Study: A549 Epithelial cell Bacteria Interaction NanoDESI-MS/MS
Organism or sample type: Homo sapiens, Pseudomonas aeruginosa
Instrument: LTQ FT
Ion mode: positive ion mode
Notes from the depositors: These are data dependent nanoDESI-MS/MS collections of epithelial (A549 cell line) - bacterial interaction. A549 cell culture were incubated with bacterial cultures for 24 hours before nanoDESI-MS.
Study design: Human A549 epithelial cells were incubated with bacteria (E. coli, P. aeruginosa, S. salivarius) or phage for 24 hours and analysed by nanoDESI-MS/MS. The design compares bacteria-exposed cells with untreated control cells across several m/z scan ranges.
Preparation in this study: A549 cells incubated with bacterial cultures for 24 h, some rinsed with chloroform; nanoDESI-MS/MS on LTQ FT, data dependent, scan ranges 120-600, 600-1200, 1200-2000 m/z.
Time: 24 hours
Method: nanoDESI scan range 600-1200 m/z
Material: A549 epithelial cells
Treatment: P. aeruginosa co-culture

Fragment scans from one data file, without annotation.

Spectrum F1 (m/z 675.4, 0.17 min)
**dominant (over 50%)** 338.2 656.2 657.3 297.1
**intermediate (15 to 50%)** 530.1 658.3 616.3 430.2 557.1 631.2 559.1 558.1 630.3
**minor (up to 15%)** 562.0 528.2 615.3 527.2 610.2 659.3 665.5 638.0 611.3 560.1 529.2 638.7 617.2 614.1 546.3 470.2 556.0 281.1 416.0 664.8 606.6 545.2 652.6

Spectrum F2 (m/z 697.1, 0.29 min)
**dominant (over 50%)** 679.3 678.3 680.3
**intermediate (15 to 50%)** 571.4 652.2 653.3 597.4 638.9 638.1 668.4
**minor (up to 15%)** 677.5 669.4 572.4 654.4 660.0 581.0 598.3 569.1 568.3 577.9 567.4 579.9 639.4 599.3 623.2 583.5 655.2 566.3 635.4

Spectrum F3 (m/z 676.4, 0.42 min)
**dominant (over 50%)** 658.3 657.3 659.3
**minor (up to 15%)** 665.9 661.1 633.4 648.4 632.2 618.3 617.2 647.1 604.3 649.3 530.1 524.0 667.5 664.4 663.4 660.5 419.3 639.0

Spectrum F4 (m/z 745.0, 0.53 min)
**dominant (over 50%)** 603.5 727.4
**intermediate (15 to 50%)** 726.0 701.3 685.3 406.4 726.5 728.3 711.0
**minor (up to 15%)** 686.6 735.3 714.9 709.3 716.4 702.2 707.8 504.2 715.8 684.4 712.0 725.5 724.6 717.6 615.5 694.9 700.1 481.1 691.8

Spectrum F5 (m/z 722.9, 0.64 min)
**dominant (over 50%)** 705.4 704.1 597.4
**intermediate (15 to 50%)** 707.7 679.4 364.2 706.4 709.2 707.0 693.2 704.7 678.3
**minor (up to 15%)** 680.4 671.6 694.3 686.1 598.5 664.5 701.7 695.4 682.9 700.7 677.2 700.0 697.0 599.5 662.2 573.5 702.3 687.1 675.8 580.5 640.5 651.1 713.3 625.4

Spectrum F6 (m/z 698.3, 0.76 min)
**dominant (over 50%)** 680.3 679.2
**intermediate (15 to 50%)** 681.3 639.1 655.3 654.3 599.5 669.4 653.3
**minor (up to 15%)** 459.0 311.3 661.6 682.4 639.7 640.9 670.4 566.3 687.9 582.1

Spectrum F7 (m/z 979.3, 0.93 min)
**dominant (over 50%)** 960.6 959.1 962.5
**intermediate (15 to 50%)** 961.6 959.8 963.5 958.3 955.4 949.3 935.5 933.5 930.6 950.3 923.6 903.5 936.4 943.1 920.3 956.8 939.5 954.6 929.8 921.5 922.2 966.7 965.2
**minor (up to 15%)** 941.2 944.7

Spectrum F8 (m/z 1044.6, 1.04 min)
**dominant (over 50%)** 1026.4 1027.0 1027.5 1008.0 1028.9 985.6 911.9
**intermediate (15 to 50%)** 1028.3 1018.2 1002.4 1025.5 950.5 974.9 1015.3 942.0 1013.3 924.2 986.9 1016.3 1000.3 970.8 991.1

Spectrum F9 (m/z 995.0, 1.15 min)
**dominant (over 50%)** 972.6
**intermediate (15 to 50%)** 976.6 973.5 975.5 977.5 978.5 971.7 935.1 980.1 936.5 968.9
**minor (up to 15%)** 981.0 964.4 944.3 967.3 967.9 979.5 949.5 947.1 937.3 965.4 974.8 933.2 945.3 920.3 963.6 971.0 904.4 958.0 935.9 941.1 910.1 960.5 932.2 962.4 961.2

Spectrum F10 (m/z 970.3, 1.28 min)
**dominant (over 50%)** 953.2 951.1 933.8 950.3 951.6 900.6 952.3 946.2 954.7 932.6 911.6 910.8 939.4 922.2 923.5 901.5 947.1
**intermediate (15 to 50%)** 931.5 954.0 941.0 912.3 921.5 957.4 945.5 925.3 928.7 926.1 872.4 878.9 904.8 904.2 853.0 936.2 941.7 944.3 852.4

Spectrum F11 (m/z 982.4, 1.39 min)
**dominant (over 50%)** 963.4 964.3
**intermediate (15 to 50%)** 962.3 966.5 965.8 965.3 952.2 950.2 936.5 968.0 957.7 924.4 939.7 951.0 925.0 948.4 933.1 935.3 937.3 960.1 955.4 922.5 912.3 961.0 954.3 913.5 955.9 958.5 923.5

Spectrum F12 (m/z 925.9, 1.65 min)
**dominant (over 50%)** 907.2 909.0 908.2 906.3 899.1
**intermediate (15 to 50%)** 902.6 911.8 897.3 893.7 904.6 886.6 881.5 903.4 889.8 898.4 895.2 910.8 896.5 912.6 858.7 867.8 875.2 866.5 901.9 890.9 891.9 887.2 821.9 882.7
**minor (up to 15%)** 862.4 874.3 909.8 827.4 868.7 808.5

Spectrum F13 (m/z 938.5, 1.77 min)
**dominant (over 50%)** 921.4 911.7 919.0 910.5 913.4 922.5 893.6 920.7 903.7 881.2 919.5 909.2
**intermediate (15 to 50%)** 879.5 893.0 920.1 923.8 897.0 898.1 843.7 902.8 900.3 806.7 914.8 906.4 908.2 917.3 877.4 874.2 901.8 866.2 905.6 829.3

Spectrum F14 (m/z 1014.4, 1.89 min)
**dominant (over 50%)** 987.2 912.9 996.6 995.6 968.1
**intermediate (15 to 50%)** 935.1 988.2 988.9 994.8 978.7 989.6 992.4 954.4 974.3 978.2 990.3 981.7 966.6 984.9 997.5 976.3 986.5 956.2 955.2 839.8 990.8 973.0
**minor (up to 15%)** 924.8 945.1 963.1

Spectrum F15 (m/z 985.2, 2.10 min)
**dominant (over 50%)** 966.5
**intermediate (15 to 50%)** 948.5 940.6 965.6 969.2 954.7 965.0 968.2 961.7 967.5 969.9 950.5 958.1 943.2 949.2 953.7 971.6 952.3 951.3 946.6 867.5 956.6 868.6 960.5 871.6 909.3 926.1 947.7
**minor (up to 15%)** 938.7 794.7 939.7

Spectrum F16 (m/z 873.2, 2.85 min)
**dominant (over 50%)** 854.4 858.2 855.4 856.8
**intermediate (15 to 50%)** 856.2 817.9 816.8 857.6 859.0 851.9 836.3 852.6 861.1 811.6 837.0 830.5 849.7 822.1 831.7 839.1 853.5 859.9 850.8 833.4
**minor (up to 15%)** 834.1 847.6 787.7 844.3

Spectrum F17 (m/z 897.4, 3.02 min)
**dominant (over 50%)** 878.5 880.3 879.4 868.3 876.8
**intermediate (15 to 50%)** 870.4 883.3 869.4 882.5 863.9 866.3 850.2 867.5 875.9 881.3 874.2 851.6 838.7 802.4 828.6
**minor (up to 15%)** 816.1

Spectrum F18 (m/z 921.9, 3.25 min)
**dominant (over 50%)** 906.2 903.3 904.0 905.5 893.4
**intermediate (15 to 50%)** 899.6 908.7 826.5 902.6 888.4 840.0 864.4 894.6 878.7 901.9 840.9 871.2 877.3 649.7 749.5 865.2 863.0 862.3 900.6 861.0 784.9 904.6 691.7 696.2 858.4 907.0
**minor (up to 15%)** 898.4 773.7

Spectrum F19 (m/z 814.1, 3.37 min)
**dominant (over 50%)** 753.3 754.4 795.1 796.2 755.5
**intermediate (15 to 50%)** 769.3 697.0 697.8 797.3 698.5 776.9 756.5 770.3 696.4
**minor (up to 15%)** 778.2 784.0 695.8 694.9 767.9 783.2 752.4 682.0 746.4 528.3 700.3 715.4 684.3 750.0 777.5 745.6 768.5 791.0 798.5 787.5 775.0 774.0

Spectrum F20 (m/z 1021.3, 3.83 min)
**dominant (over 50%)** 1003.2 935.0 999.7 1002.5 1005.4
**intermediate (15 to 50%)** 1004.3 997.0 998.9 1002.0 989.0 980.8 986.7 984.3 980.0 955.8 918.7 1000.6 992.7 894.4 962.5 884.8 975.4 762.8 997.6 990.9 964.5 961.5 1001.4 939.5 966.5
**minor (up to 15%)** 890.4 938.8

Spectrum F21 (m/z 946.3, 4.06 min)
**dominant (over 50%)** 928.5 929.6 909.6 926.8 927.5 930.8 922.0 904.2
**intermediate (15 to 50%)** 891.5 915.6 917.3 906.9 910.4 930.2 913.8 922.9 901.1 864.0 923.9 919.1 908.4 924.9 881.8 876.7 902.3 847.1 866.8 900.5 916.2 842.9 911.3

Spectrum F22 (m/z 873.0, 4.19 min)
**dominant (over 50%)** 853.5 854.4 855.3 851.7 856.0 857.6
**intermediate (15 to 50%)** 856.6 847.1 841.7 813.4 811.5 817.7 852.5 835.9 814.4 808.2 828.1 832.1 836.6 850.1 839.5 825.5 809.6
**minor (up to 15%)** 827.5 821.8 859.7 851.0 843.5 858.9 817.2 837.1 777.7 860.6 755.6

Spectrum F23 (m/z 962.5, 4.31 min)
**dominant (over 50%)** 943.3 924.9 945.4 923.8 946.5
**intermediate (15 to 50%)** 944.6 914.6 938.2 936.7 942.0 939.0 940.2 944.1 897.0 904.4 937.3 902.9 929.9 912.3 888.0 869.9 941.3 922.7 915.3 917.1 932.3 919.7 840.6 921.2 845.6 933.5

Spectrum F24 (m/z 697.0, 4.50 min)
**dominant (over 50%)** 679.1 653.3
**intermediate (15 to 50%)** 680.1 311.3 654.4 678.1 675.3 459.0
**minor (up to 15%)** 638.5 652.3 677.4 683.8 681.9 660.0 650.9 650.2 312.3 359.0 662.1 660.8 681.2 639.3 668.3 628.9 670.2 637.6 441.1 624.2 415.2 413.2 682.7 661.5 651.5 657.2 655.3 648.9

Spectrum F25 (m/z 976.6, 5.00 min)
**dominant (over 50%)** 957.3 954.1 958.8 956.1
**intermediate (15 to 50%)** 954.9 941.7 958.1 960.2 942.6 930.5 940.7 945.0 928.8 948.6 946.4 951.7 937.5 936.2 947.0 917.7 927.4 933.9 959.5
**minor (up to 15%)** 950.7 914.6 932.6 934.9 945.6 913.4 916.3 870.2 939.2

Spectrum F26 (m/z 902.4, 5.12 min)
**dominant (over 50%)** 782.4 885.2 783.5 884.4
**intermediate (15 to 50%)** 881.8 883.0 860.7 886.2 883.7 877.3 843.3 857.6 872.2 853.8 781.5 784.5 859.2 786.4 866.2 864.1 833.4 855.4 785.4 881.0 754.6 844.5 875.5 867.0
**minor (up to 15%)** 859.9 879.9 869.6 887.2 863.2 846.2 865.4 864.8

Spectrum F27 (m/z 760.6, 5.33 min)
**dominant (over 50%)** 422.2 478.3
**intermediate (15 to 50%)** 717.4 701.4 504.3 742.2 423.2 743.4 506.3 496.3
**minor (up to 15%)** 745.5 729.1 714.4 479.2 505.3 703.1 619.4 741.3 702.4 575.5 731.3 700.4 744.8 718.5 441.3 376.2 413.3 738.4 726.1 476.3 733.3 715.5 503.3 749.0 390.2 393.6

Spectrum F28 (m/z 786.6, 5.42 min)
**dominant (over 50%)** 726.3
**intermediate (15 to 50%)** 727.4 768.4 743.5 728.5 504.3 725.3 767.8
**minor (up to 15%)** 769.4 744.5 645.4 767.2 764.7 761.3 761.9 742.4 522.3 693.5 739.3 740.4 667.6 770.3 763.7 755.7 760.1 758.9 729.3 448.2 702.3 531.3 756.6 741.4 602.5 679.5 644.5 503.4

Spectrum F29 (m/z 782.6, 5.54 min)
**dominant (over 50%)** 723.3
**intermediate (15 to 50%)** 722.4 724.3 599.4
**minor (up to 15%)** 600.5 598.4 577.5 721.4 764.2 764.9 739.3

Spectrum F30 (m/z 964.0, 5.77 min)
**dominant (over 50%)** 944.7 946.2
**intermediate (15 to 50%)** 943.8 934.8 928.0 941.9 937.6 918.3 925.6 904.5 945.6 948.2 919.3 896.1 936.5 926.4 935.7 927.1 940.0 905.5 948.8 785.1 920.4 946.9 940.8 942.6 901.0
**minor (up to 15%)** 922.5 883.3 914.9 852.5 929.7 911.2 869.3 949.6 938.4

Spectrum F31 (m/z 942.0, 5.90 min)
**dominant (over 50%)** 923.4 921.8 915.3 925.5 912.4 916.9 924.6
**intermediate (15 to 50%)** 922.6 913.7 924.1 920.3 852.8 926.4 910.2 914.4 921.1 896.7 916.1 911.0 918.0 856.6 907.6 824.5 840.1 919.5 902.4 906.7 882.5 874.1 894.6 897.4 893.4 808.4 895.4 896.1 881.3

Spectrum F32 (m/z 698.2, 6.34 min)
**dominant (over 50%)** 360.2 680.4
**intermediate (15 to 50%)** 311.3 679.5 653.4 639.3 654.4 678.3
**minor (up to 15%)** 678.9 425.3 670.4 655.4 652.2 681.4 361.1 312.3 551.5 415.2 666.0 650.9 662.5 683.6 687.1 664.0 638.5 682.6 670.9 640.4 656.2 676.2 667.0 673.2 672.6 411.2 432.7 636.6

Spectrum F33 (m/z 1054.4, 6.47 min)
**dominant (over 50%)** 1036.5 1026.8 1035.6
**intermediate (15 to 50%)** 1028.5 1021.3 997.8 1016.5 957.0 1019.4 1008.9 1017.2 1017.8 1030.9 1013.4 852.7 944.6 997.1 995.2
**minor (up to 15%)** 996.0 1027.6 1012.6 981.5 1024.5 713.6 958.6 1000.9 1015.8 1037.8 1007.0 807.6 1011.2

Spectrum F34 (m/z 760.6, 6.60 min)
**dominant (over 50%)** 422.2 478.2 741.3 717.4 701.5
**intermediate (15 to 50%)** 742.3 743.0 744.4 700.3 413.2 748.0 506.3 740.2 589.3 743.6 724.1 716.2
**minor (up to 15%)** 441.3 715.4 504.2 671.3 503.3 711.9 726.6 702.4 736.4 746.3 731.3 737.4 496.3 745.3 673.2 691.7 713.7 733.0 730.5

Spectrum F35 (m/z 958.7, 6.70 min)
**dominant (over 50%)** 938.2 939.7 940.4 928.9 939.2 941.1 913.4 944.1 942.4
**intermediate (15 to 50%)** 923.5 921.2 943.2 914.3 922.1 926.4 936.7 933.9 932.1 916.3 899.5 912.3 904.7 927.3 900.5 928.1 941.8 934.9 905.5 935.9 806.3 915.1 904.1 841.6 919.6

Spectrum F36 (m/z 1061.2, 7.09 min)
**dominant (over 50%)** 1043.0 1043.5
**intermediate (15 to 50%)** 1044.1 1045.0 1031.2 1041.2 1027.6 891.3 1036.7 986.2 977.5 1024.2 1046.0
**minor (up to 15%)** 1023.7 1041.9 1037.6 1002.0 1019.3 1026.0 1038.7 961.1 1029.8 1001.4 1012.0 981.4 1028.5 923.3 1047.5 1021.8 975.5 943.2 1002.7 1000.8 1032.6 916.7

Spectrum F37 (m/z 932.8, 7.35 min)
**dominant (over 50%)** 904.4 913.6 908.5 911.9 912.6 915.1 887.5 896.3 909.7 916.5
**intermediate (15 to 50%)** 914.4 874.5 911.3 915.7 897.1 903.6 917.8 287.0 898.6 886.5 895.0 885.6 906.6 899.3 873.8 905.9 895.5 815.4 864.1 857.3 905.2 892.7 901.9 870.1 919.8 890.9

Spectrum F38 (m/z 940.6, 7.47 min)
**dominant (over 50%)** 921.1 921.9 922.7 924.1 908.8
**intermediate (15 to 50%)** 913.4 919.7 904.5 906.9 903.2 911.8 923.2 917.0 914.0 902.0 915.2 893.7 914.6 925.5 876.5 917.8 879.1 915.7 800.3 881.4 882.0 899.4 886.5 906.1
**minor (up to 15%)** 883.2 882.5 864.6 868.0

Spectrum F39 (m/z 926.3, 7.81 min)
**dominant (over 50%)** 907.6 906.7 879.0 810.5 909.6
**intermediate (15 to 50%)** 908.4 903.7 898.1 809.5 890.1 808.5 888.7 898.9 880.7 881.6 901.1 902.8 895.5 909.0 845.1 897.1 868.2 793.2 902.1 910.1 905.0 904.4 886.8 879.8 867.3 889.4 862.9 896.4 892.5 875.4 888.1

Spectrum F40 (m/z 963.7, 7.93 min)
**dominant (over 50%)** 944.2 945.8
**intermediate (15 to 50%)** 928.2 936.8 941.6 940.3 946.5 927.2 947.2 847.1 945.2 926.2 919.4 901.1 933.4 932.2 931.6 913.1 904.4 934.2 815.4 930.8 943.6
**minor (up to 15%)** 924.2 940.9 917.4 947.8 890.3 861.7 950.3 918.0 916.1 925.4 824.0 895.9 939.6

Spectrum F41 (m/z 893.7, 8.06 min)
**dominant (over 50%)** 874.7 876.4 834.5 877.4 835.4 875.6
**intermediate (15 to 50%)** 782.5 857.3 874.1 865.7 836.4 811.5 849.0 808.5 866.4 812.9 555.2 870.8 821.3 825.3 831.6 858.2 833.3 839.6 845.8 848.4 871.5 864.6 879.4
**minor (up to 15%)** 872.9 878.2 854.4 778.4 824.4 856.1 855.0
